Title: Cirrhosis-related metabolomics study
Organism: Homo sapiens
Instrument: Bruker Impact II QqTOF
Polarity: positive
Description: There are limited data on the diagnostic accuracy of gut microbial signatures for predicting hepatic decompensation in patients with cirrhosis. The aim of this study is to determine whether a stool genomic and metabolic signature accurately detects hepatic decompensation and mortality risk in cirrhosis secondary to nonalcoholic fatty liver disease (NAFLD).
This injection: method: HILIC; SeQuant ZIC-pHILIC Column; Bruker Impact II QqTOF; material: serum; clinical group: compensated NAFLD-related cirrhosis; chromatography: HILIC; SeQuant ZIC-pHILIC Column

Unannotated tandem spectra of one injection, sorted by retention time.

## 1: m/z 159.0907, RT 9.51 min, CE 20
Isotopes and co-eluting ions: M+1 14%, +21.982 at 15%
| m/z | rel. int. |
|---|---|
| 103.0394 | 100 |
| 102.0918 | 55 |
| 85.0287 | 53 |
| 159.0917 | 13 |
| 72.0810 | 11 |
| 132.0806 | 10 |
| 130.0651 | 9 |
| 117.0573 | 6 |
| 115.0546 | 5 |

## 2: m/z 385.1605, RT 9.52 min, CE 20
| m/z | rel. int. |
|---|---|
| 188.0704 | 100 |
| 205.0970 | 85 |
| 189.0737 | 11 |
| 206.1003 | 9 |
| 146.0600 | 7 |

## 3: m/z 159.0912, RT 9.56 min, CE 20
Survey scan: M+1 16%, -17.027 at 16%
| m/z | rel. int. |
|---|---|
| 103.0392 | 100 |
| 85.0286 | 50 |
| 102.0916 | 48 |
| 101.0598 | 12 |

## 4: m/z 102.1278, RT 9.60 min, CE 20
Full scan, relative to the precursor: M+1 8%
| m/z | rel. int. |
|---|---|
| 102.1279 | 100 |
| 74.0962 | 8 |

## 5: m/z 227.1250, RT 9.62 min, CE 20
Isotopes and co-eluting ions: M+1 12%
| m/z | rel. int. |
|---|---|
| 114.0662 | 100 |

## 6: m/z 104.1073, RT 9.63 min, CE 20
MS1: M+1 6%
| m/z | rel. int. |
|---|---|
| 104.1075 | 100 |
| 103.1309 | 1 |

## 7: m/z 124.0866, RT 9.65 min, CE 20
| m/z | rel. int. |
|---|---|
| 122.0966 | 100 |

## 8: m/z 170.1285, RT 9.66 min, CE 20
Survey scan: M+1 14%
| m/z | rel. int. |
|---|---|
| 111.0923 | 100 |

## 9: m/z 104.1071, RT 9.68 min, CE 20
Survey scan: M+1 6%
| m/z | rel. int. |
|---|---|
| 104.1074 | 100 |

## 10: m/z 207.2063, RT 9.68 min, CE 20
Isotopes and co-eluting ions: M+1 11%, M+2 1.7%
| m/z | rel. int. |
|---|---|
| 104.1073 | 100 |
| 105.1105 | 6 |

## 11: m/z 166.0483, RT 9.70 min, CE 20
| m/z | rel. int. |
|---|---|
| 74.0241 | 100 |
| 120.0809 | 38 |

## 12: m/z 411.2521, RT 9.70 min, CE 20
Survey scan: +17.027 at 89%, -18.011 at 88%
| m/z | rel. int. |
|---|---|
| 104.1077 | 100 |
